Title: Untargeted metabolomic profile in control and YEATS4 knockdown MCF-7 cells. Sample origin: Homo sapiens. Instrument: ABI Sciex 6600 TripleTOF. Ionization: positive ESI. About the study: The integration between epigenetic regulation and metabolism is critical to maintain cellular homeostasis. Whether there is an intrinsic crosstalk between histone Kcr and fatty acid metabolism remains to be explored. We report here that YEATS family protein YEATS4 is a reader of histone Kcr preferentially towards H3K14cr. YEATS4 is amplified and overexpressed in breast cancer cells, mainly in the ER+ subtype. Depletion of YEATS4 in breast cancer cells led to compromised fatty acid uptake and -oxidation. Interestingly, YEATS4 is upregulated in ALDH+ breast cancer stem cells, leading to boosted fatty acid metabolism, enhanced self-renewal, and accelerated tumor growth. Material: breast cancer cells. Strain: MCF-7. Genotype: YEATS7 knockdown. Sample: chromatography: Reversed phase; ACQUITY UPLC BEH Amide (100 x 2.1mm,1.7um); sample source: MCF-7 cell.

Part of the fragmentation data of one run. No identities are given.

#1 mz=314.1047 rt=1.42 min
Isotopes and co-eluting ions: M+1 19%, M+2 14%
(61.0133, 3),
(70.0666, 8),
(97.0311, 16),
(103.0238, 2),
(136.0653, 100),
(141.1095, 2),
(164.0658, 3)

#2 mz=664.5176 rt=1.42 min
(48.9930, 5),
(87.0455, 5),
(133.0916, 5),
(136.0637, 5),
(146.8920, 5),
(184.0791, 100),
(236.7568, 5),
(274.3233, 3),
(274.7424, 3),
(276.0064, 3),
(277.2289, 3),
(280.2698, 3),
(283.3202, 3),
(288.2308, 3),
(322.1099, 5),
(394.1179, 5),
(434.1575, 5),
(440.2195, 5),
(476.7257, 5),
(496.2814, 14),
(523.4879, 8),
(551.3576, 8),
(552.3447, 24),
(561.5816, 5),
(607.4386, 5),
(608.4123, 55),
(647.4594, 8),
(662.4572, 5)

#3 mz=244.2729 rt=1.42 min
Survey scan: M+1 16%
(41.0379, 9),
(43.0544, 38),
(44.0514, 18),
(57.0712, 100),
(62.0606, 39),
(69.0703, 6),
(71.0855, 70),
(74.0242, 6),
(85.1054, 12),
(99.0796, 3),
(107.0726, 3),
(108.0535, 3),
(112.0249, 3),
(112.1499, 6),
(114.1396, 3),
(115.0648, 3),
(121.0641, 6),
(123.0795, 6),
(125.0409, 3),
(130.0674, 77),
(130.8427, 3),
(132.0737, 3),
(135.0835, 3),
(143.0678, 9),
(144.0714, 6),
(145.0836, 6),
(146.9517, 6),
(244.2693, 15)

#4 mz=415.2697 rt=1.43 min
(43.0562, 50),
(67.0552, 100),
(89.0605, 100),
(117.0725, 50),
(119.0929, 50),
(125.9351, 50),
(130.0594, 50),
(133.0883, 100),
(135.1210, 50),
(136.0833, 50),
(142.9384, 50),
(143.9483, 50),
(146.8580, 50),
(147.1170, 100),
(149.1353, 50),
(151.0360, 50),
(153.0184, 50),
(161.1447, 50),
(163.9092, 50),
(190.8870, 50),
(193.2320, 50),
(195.8862, 50),
(197.9194, 50),
(199.0261, 50),
(199.9928, 50),
(201.1692, 50),
(256.9474, 100),
(280.1004, 100)

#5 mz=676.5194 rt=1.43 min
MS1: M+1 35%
(184.0791, 100),
(535.4950, 5),
(676.5223, 39)

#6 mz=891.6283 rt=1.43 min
(104.1251, 9),
(149.9241, 9),
(184.0791, 100),
(185.0777, 13),
(222.2784, 4),
(228.7362, 4),
(232.8096, 4),
(233.0649, 4),
(241.2542, 4),
(282.0773, 4),
(320.2612, 4),
(320.9784, 4),
(321.6737, 4),
(331.1237, 4),
(334.9914, 4),
(335.7455, 4),
(336.0726, 4),
(336.3380, 4),
(350.8340, 4),
(353.2626, 4),
(361.2715, 4),
(535.5178, 9),
(560.8958, 9),
(660.0396, 9),
(661.9437, 9),
(676.5004, 22),
(727.5430, 13),
(732.5858, 9)

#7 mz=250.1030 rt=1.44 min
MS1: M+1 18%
(119.0362, 3),
(136.0653, 100)

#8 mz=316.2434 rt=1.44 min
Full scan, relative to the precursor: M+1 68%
(57.0744, 20),
(76.0229, 20),
(81.0679, 20),
(95.0863, 20),
(97.0311, 20),
(123.0624, 10),
(123.9918, 10),
(130.0722, 20),
(131.0373, 10),
(135.0704, 10),
(136.0670, 85),
(137.0688, 20),
(138.0859, 10),
(157.0888, 20),
(157.8400, 10),
(158.0873, 10),
(159.0926, 20),
(160.0975, 10),
(161.0681, 10),
(163.1580, 10),
(177.9400, 20),
(204.0900, 10),
(212.2449, 49),
(256.1056, 100),
(270.2466, 39),
(271.1275, 20),
(281.1175, 20),
(299.1309, 20)

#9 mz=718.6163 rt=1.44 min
(184.0792, 100)

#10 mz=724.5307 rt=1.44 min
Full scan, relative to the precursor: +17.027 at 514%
(184.0792, 55),
(361.2956, 10),
(541.4271, 3),
(577.5498, 3),
(583.4890, 4),
(665.4304, 4),
(718.5643, 100),
(724.5327, 12)

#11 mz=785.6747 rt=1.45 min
(184.0811, 100),
(185.0835, 14)

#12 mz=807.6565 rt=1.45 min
(86.0988, 2),
(184.0792, 100),
(185.0835, 15),
(785.6251, 4)

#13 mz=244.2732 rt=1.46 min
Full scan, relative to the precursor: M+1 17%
(41.0423, 6),
(43.0544, 26),
(44.0504, 26),
(56.9004, 4),
(57.0712, 100),
(62.0617, 48),
(71.0878, 90),
(74.0254, 7),
(77.0396, 4),
(85.1027, 48),
(93.0756, 4),
(103.0594, 4),
(119.0545, 4),
(130.0689, 44),
(143.0610, 4),
(144.0764, 4),
(244.2714, 14)

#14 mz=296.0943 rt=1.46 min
(57.0701, 3),
(59.0490, 7),
(75.0299, 3),
(87.0480, 4),
(101.0632, 3),
(130.0689, 3),
(136.0668, 13),
(143.0207, 3),
(149.0288, 6),
(161.0305, 3),
(164.0981, 100),
(220.0879, 3)

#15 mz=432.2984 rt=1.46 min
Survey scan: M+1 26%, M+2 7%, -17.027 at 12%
(45.0334, 19),
(87.0494, 8),
(89.0618, 100),
(91.0798, 2),
(99.0445, 2),
(131.0774, 2),
(133.0899, 87),
(177.1178, 18),
(184.0829, 2),
(186.0923, 2),
(221.1462, 6),
(223.1634, 2),
(265.1738, 2),
(327.2122, 2),
(336.8947, 2),
(368.3307, 2),
(371.2467, 3),
(400.3836, 2),
(415.2717, 4)

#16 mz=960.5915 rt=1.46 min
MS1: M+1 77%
(133.0883, 27),
(136.0636, 18),
(195.1217, 9),
(200.1299, 9),
(201.1511, 9),
(218.9635, 9),
(245.1618, 9),
(246.2566, 9),
(261.9454, 9),
(263.0132, 18),
(268.1204, 9),
(268.2378, 9),
(272.9701, 9),
(298.1106, 100),
(316.8522, 18),
(434.8046, 9),
(445.8900, 9),
(446.8015, 9),
(454.0733, 9),
(460.9208, 9),
(492.3566, 9),
(495.9117, 9),
(496.2529, 9),
(685.5073, 18),
(796.5697, 18),
(828.2695, 18),
(906.3750, 18),
(943.6622, 18)

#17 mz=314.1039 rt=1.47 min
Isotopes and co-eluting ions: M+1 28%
(58.0661, 3),
(62.0617, 3),
(69.0340, 3),
(70.0666, 7),
(71.0866, 3),
(80.8807, 3),
(88.0843, 3),
(91.0583, 3),
(97.0311, 47),
(103.0223, 7),
(109.1034, 3),
(114.0960, 3),
(119.1388, 3),
(120.0364, 3),
(136.0636, 100),
(137.0670, 3),
(140.8808, 3),
(141.1111, 4),
(143.0173, 6),
(146.1248, 3),
(146.9260, 3),
(148.0679, 3),
(149.0322, 3),
(158.0907, 3),
(162.0808, 3),
(164.0621, 17),
(178.0749, 9),
(182.0558, 4)

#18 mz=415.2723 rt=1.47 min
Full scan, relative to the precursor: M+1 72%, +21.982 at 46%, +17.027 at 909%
(45.0353, 50),
(51.9206, 50),
(57.0319, 50),
(60.0478, 50),
(70.9043, 50),
(73.0492, 50),
(79.0534, 50),
(81.0729, 75),
(89.0618, 100),
(91.0610, 50),
(95.0862, 50),
(119.0898, 100),
(133.0899, 50),
(196.1753, 50),
(201.0275, 50),
(209.0586, 50),
(247.9975, 25),
(248.2410, 25),
(257.3236, 50),
(317.2076, 50),
(339.1219, 50),
(350.2365, 50),
(368.9621, 50),
(373.0170, 50),
(373.7882, 50),
(391.1658, 50),
(397.3271, 50),
(398.9704, 50)

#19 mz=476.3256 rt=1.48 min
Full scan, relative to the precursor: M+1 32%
(45.0334, 13),
(47.9831, 13),
(87.0507, 13),
(89.0632, 100),
(99.0446, 13),
(101.0604, 13),
(105.0737, 13),
(106.0585, 13),
(112.8505, 13),
(123.0686, 13),
(124.9655, 13),
(131.0711, 13),
(133.0884, 82),
(136.0702, 13),
(142.1096, 13),
(145.9907, 13),
(175.1056, 13),
(177.1199, 27),
(183.8219, 13),
(183.9419, 27),
(184.0639, 13),
(187.9818, 13),
(200.2315, 13),
(203.1234, 13),
(214.8737, 13),
(215.7811, 13),
(221.1464, 27),
(459.3084, 27)

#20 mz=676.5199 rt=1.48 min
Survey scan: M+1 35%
(86.0975, 4),
(184.0773, 100),
(535.5016, 4),
(676.5225, 31)

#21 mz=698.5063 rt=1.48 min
(184.0811, 100),
(221.0941, 6),
(269.1249, 4),
(287.3059, 4),
(295.1169, 6),
(369.1379, 4),
(515.4323, 4),
(529.2724, 4),
(537.4905, 4),
(557.5094, 4),
(653.3159, 4),
(678.5345, 82),
(698.4988, 14)

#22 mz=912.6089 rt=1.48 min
(179.1494, 17),
(184.0811, 100),
(228.7809, 17),
(250.1003, 34),
(266.1819, 9),
(270.3043, 9),
(272.8542, 17),
(281.6974, 9),
(284.3028, 9),
(287.2392, 9),
(292.8205, 9),
(294.0121, 9),
(295.2158, 9),
(298.2201, 9),
(299.3618, 9),
(304.7720, 9),
(306.8093, 9),
(377.1162, 17),
(382.0777, 17),
(395.7155, 17),
(412.6786, 17),
(445.4335, 9),
(446.0922, 9),
(455.0055, 17),
(698.4839, 17),
(726.5389, 17),
(860.7618, 17),
(894.6180, 26)

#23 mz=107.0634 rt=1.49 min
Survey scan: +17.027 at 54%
(41.0181, 3),
(42.0342, 3),
(42.9282, 3),
(45.0551, 4),
(46.8990, 3),
(47.9850, 3),
(49.0255, 3),
(50.0114, 4),
(51.0243, 11),
(52.0199, 3),
(53.0405, 14),
(53.9285, 3),
(55.0197, 7),
(55.9871, 3),
(56.9885, 3),
(60.9200, 3),
(61.9931, 3),
(66.0372, 4),
(66.8804, 3),
(68.0173, 3),
(77.0397, 100),
(78.0495, 4),
(79.0572, 7),
(80.0525, 14),
(81.0540, 4),
(89.0287, 4),
(94.0367, 4),
(105.0536, 4)

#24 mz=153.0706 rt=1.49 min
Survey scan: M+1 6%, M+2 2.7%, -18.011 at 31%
(44.0122, 5),
(53.0385, 3),
(65.0394, 8),
(80.0500, 39),
(92.0521, 5),
(107.0624, 100),
(108.0448, 4),
(135.0574, 14)

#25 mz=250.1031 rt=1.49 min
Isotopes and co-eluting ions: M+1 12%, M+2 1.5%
(119.0377, 2),
(136.0653, 100)

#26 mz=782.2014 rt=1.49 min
(184.0792, 100),
(185.0835, 3)

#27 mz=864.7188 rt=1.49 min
(184.0792, 51),
(185.0873, 4),
(186.0810, 3),
(781.5770, 2),
(782.5949, 100)

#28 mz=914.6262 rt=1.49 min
(170.0691, 4),
(170.8765, 4),
(179.0140, 8),
(184.0830, 19),
(202.0852, 4),
(215.0447, 4),
(230.9051, 4),
(243.1614, 4),
(243.9181, 4),
(246.0915, 4),
(318.8042, 4),
(326.1405, 4),
(327.1743, 4),
(334.2639, 4),
(340.1841, 4),
(344.1824, 4),
(390.9188, 8),
(393.1477, 4),
(393.8921, 4),
(442.9011, 4),
(483.7507, 4),
(485.1427, 4),
(493.9018, 4),
(498.3719, 4),
(499.1911, 4),
(639.4279, 8),
(861.2525, 8),
(864.6791, 100)

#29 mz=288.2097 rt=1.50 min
(42.9171, 19),
(43.0572, 19),
(43.9312, 19),
(55.0552, 19),
(57.0702, 29),
(58.9961, 19),
(61.0298, 29),
(67.0529, 29),
(69.0703, 100),
(71.0843, 19),
(76.0266, 19),
(81.0755, 19),
(83.0898, 19),
(87.0311, 51),
(88.0778, 79),
(91.0570, 19),
(93.0716, 19),
(95.0877, 48),
(101.0463, 19),
(102.0916, 19),
(106.0875, 67),
(107.0901, 19),
(109.1050, 19),
(116.0786, 38),
(127.9620, 29),
(184.2127, 82),
(242.2047, 48),
(270.2951, 29)

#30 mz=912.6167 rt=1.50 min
(123.9542, 12),
(159.0306, 12),
(184.0792, 100),
(185.0835, 12),
(198.9112, 12),
(202.1931, 12),
(206.9853, 12),
(222.1193, 12),
(250.0981, 42),
(262.0640, 12),
(297.2744, 12),
(333.8555, 12),
(382.8473, 12),
(416.3095, 12),
(420.1176, 12),
(473.1333, 12),
(525.2645, 12),
(621.4323, 12),
(626.5437, 12),
(732.5518, 12),
(758.6030, 12),
(773.6920, 12),
(777.4297, 12),
(801.6000, 12),
(803.8856, 12),
(832.6078, 23),
(836.5623, 12),
(857.6188, 17)

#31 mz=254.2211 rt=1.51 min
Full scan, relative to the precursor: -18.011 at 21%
(43.0461, 50),
(45.0353, 50),
(49.9459, 50),
(54.0370, 50),
(57.0628, 50),
(59.0501, 50),
(70.0749, 50),
(73.0276, 50),
(87.0481, 100),
(89.0645, 50),
(91.0570, 50),
(95.0630, 50),
(103.0509, 50),
(128.0558, 50),
(135.1195, 50),
(141.0578, 50),
(143.1704, 50),
(145.0685, 50),
(153.1141, 50),
(162.8781, 50),
(166.1262, 50),
(167.1603, 50),
(177.0339, 50),
(182.0788, 50),
(186.0848, 50),
(201.1712, 50),
(208.8719, 50),
(219.9610, 50)

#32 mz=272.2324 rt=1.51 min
(41.0424, 28),
(43.0553, 41),
(44.0486, 41),
(57.0734, 100),
(58.0661, 28),
(62.0617, 98),
(67.0552, 55),
(69.0714, 100),
(71.0879, 87),
(75.0276, 55),
(81.0730, 41),
(83.0872, 41),
(85.1041, 41),
(93.0730, 41),
(95.0890, 55),
(97.0671, 41),
(107.0915, 28),
(109.1065, 55),
(119.0914, 28),
(121.1028, 28),
(124.1186, 28),
(127.0970, 28),
(135.1244, 28),
(138.1321, 28),
(139.1200, 28),
(152.1522, 28),
(191.1746, 28),
(208.2124, 41)

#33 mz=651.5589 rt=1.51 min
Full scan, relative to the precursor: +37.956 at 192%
(95.0877, 11),
(111.1224, 11),
(131.0920, 6),
(135.1178, 6),
(138.1850, 6),
(147.0284, 6),
(156.0302, 6),
(159.1192, 6),
(168.1247, 6),
(175.1466, 6),
(184.0773, 22),
(184.8484, 6),
(185.0835, 6),
(192.8084, 6),
(195.9040, 11),
(196.9854, 6),
(198.1864, 6),
(199.1293, 6),
(203.0033, 6),
(217.2017, 6),
(225.1689, 6),
(226.7681, 6),
(232.8826, 6),
(235.2930, 6),
(260.8369, 6),
(335.6864, 11),
(619.4370, 11),
(651.5607, 100)

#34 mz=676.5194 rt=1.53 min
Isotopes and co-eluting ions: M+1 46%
(184.0795, 100),
(535.4861, 2),
(676.5161, 36)

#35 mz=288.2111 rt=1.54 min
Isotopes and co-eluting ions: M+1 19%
(43.0563, 20),
(55.0563, 43),
(57.0724, 21),
(58.9962, 12),
(67.0576, 16),
(69.0715, 34),
(70.0679, 20),
(71.0880, 20),
(73.0289, 16),
(76.0218, 16),
(81.0731, 37),
(83.0899, 48),
(85.1055, 12),
(87.0299, 39),
(88.0766, 63),
(95.0891, 22),
(97.1047, 16),
(99.0252, 12),
(101.0436, 12),
(102.0960, 12),
(106.0891, 68),
(109.1037, 27),
(116.0742, 20),
(184.2130, 100),
(227.2024, 20),
(242.2050, 29),
(270.2862, 30),
(271.1741, 16)

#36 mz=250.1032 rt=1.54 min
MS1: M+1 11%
(67.0184, 2),
(119.0393, 2),
(136.0653, 100)

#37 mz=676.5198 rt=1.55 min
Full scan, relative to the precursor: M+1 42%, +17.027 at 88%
(136.0670, 2),
(184.0792, 100),
(676.5153, 36)

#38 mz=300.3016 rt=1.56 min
(56.0513, 6),
(63.0086, 5),
(67.0564, 3),
(71.0867, 2),
(77.0237, 6),
(81.0717, 2),
(89.0619, 3),
(95.0876, 5),
(97.0325, 2),
(109.1020, 2),
(136.0637, 100),
(137.0688, 15),
(138.0677, 3),
(252.2787, 6),
(264.2777, 4),
(282.2874, 9)

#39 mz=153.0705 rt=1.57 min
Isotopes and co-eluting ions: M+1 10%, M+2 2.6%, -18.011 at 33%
(44.0142, 4),
(53.0385, 3),
(65.0406, 10),
(80.0513, 36),
(90.0368, 3),
(92.0509, 4),
(107.0626, 100),
(108.0464, 4),
(135.0592, 13)

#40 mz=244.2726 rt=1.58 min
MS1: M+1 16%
(41.0388, 11),
(43.0545, 50),
(44.0515, 45),
(57.0703, 100),
(58.0640, 3),
(62.0618, 67),
(64.8945, 3),
(69.0727, 7),
(71.0868, 53),
(74.0231, 5),
(85.1042, 11),
(109.1007, 3),
(114.0632, 3),
(121.1045, 3),
(127.0544, 3),
(130.0692, 46),
(144.0733, 3),
(152.1835, 3),
(218.7997, 3),
(244.2697, 36)

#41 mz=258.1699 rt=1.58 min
(44.0477, 3),
(45.0354, 3),
(55.0552, 5),
(56.0524, 3),
(57.0703, 3),
(58.0683, 5),
(60.0828, 3),
(62.0596, 5),
(70.0667, 100),
(85.1068, 3),
(109.0684, 5),
(117.0772, 5),
(119.0762, 3),
(125.0065, 3),
(130.0660, 3),
(143.0731, 3),
(144.0851, 79),
(154.0443, 5),
(157.0819, 3),
(159.1211, 3),
(166.0467, 3),
(168.9916, 3),
(207.8639, 3),
(241.1017, 3)

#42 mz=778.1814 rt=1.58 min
(184.0794, 100),
(637.5359, 2),
(678.5280, 7)

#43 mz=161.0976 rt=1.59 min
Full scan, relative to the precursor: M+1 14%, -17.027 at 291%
(41.0398, 5),
(56.0504, 12),
(84.0471, 100)

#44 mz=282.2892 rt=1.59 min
(43.0204, 32),
(45.0382, 32),
(55.0542, 32),
(56.0493, 32),
(57.0703, 32),
(59.0524, 32),
(62.0453, 32),
(68.0499, 32),
(81.9537, 32),
(84.0458, 100),
(101.0564, 48),
(122.0747, 16),
(123.0798, 32),
(124.0875, 48),
(126.1058, 16),
(127.0751, 16),
(127.8271, 16),
(131.0891, 16),
(134.1006, 32),
(134.9793, 16),
(135.0903, 16),
(136.0640, 64),
(136.8832, 16),
(137.0592, 16),
(144.0448, 16),
(149.0996, 32),
(252.2814, 32),
(264.2759, 32)

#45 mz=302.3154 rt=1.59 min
(56.0514, 50),
(60.0469, 100),
(67.0554, 75),
(70.0656, 50),
(81.0719, 50),
(95.0865, 100),
(97.1006, 50),
(108.8881, 50),
(109.1037, 50),
(118.0907, 25),
(121.0675, 50),
(130.0437, 25),
(133.1049, 25),
(134.0827, 25),
(136.0673, 75),
(136.9030, 25),
(138.0597, 25),
(151.8752, 25),
(155.0577, 25),
(158.0947, 25),
(159.0770, 25),
(164.0662, 25),
(169.1544, 25),
(172.2077, 25),
(175.1172, 25),
(205.2223, 50),
(254.2944, 75),
(284.3081, 75)

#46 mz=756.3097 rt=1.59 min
(184.0796, 100)

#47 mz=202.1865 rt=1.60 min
(41.0380, 8),
(44.0478, 8),
(54.8906, 8),
(55.0501, 8),
(57.0735, 8),
(62.0652, 15),
(67.0565, 8),
(69.0482, 8),
(70.0562, 8),
(75.0070, 8),
(79.0549, 8),
(81.0744, 15),
(84.0844, 8),
(85.0641, 15),
(89.0276, 8),
(95.8899, 8),
(96.0840, 8),
(97.0286, 8),
(97.9917, 8),
(102.0961, 100),
(108.0947, 8),
(117.0621, 8),
(123.1235, 15),
(125.1229, 8),
(127.0370, 8),
(129.0535, 8),
(138.0564, 23),
(161.0862, 15)

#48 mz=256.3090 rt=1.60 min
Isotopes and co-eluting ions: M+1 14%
(41.0353, 12),
(43.0545, 25),
(44.0506, 12),
(44.9308, 12),
(45.0364, 12),
(46.0435, 12),
(57.0714, 37),
(60.0817, 100),
(67.0554, 12),
(69.0716, 12),
(70.0656, 12),
(71.0904, 12),
(71.9545, 12),
(77.0460, 12),
(78.0894, 12),
(79.0574, 12),
(81.0719, 25),
(88.0516, 12),
(90.8950, 12),
(95.0728, 12),
(98.1002, 25),
(102.0180, 25),
(105.8562, 12),
(112.0564, 12),
(140.1499, 12),
(147.1156, 12),
(151.0640, 12),
(153.0483, 12)

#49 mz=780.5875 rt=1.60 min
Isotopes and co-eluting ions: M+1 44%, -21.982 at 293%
(184.0796, 66),
(758.6006, 16),
(780.5850, 100)

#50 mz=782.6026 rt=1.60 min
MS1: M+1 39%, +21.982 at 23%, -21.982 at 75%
(184.0796, 53),
(780.5889, 5),
(782.6005, 100)

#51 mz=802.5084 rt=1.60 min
(184.0815, 27),
(743.4839, 3),
(782.6044, 100)
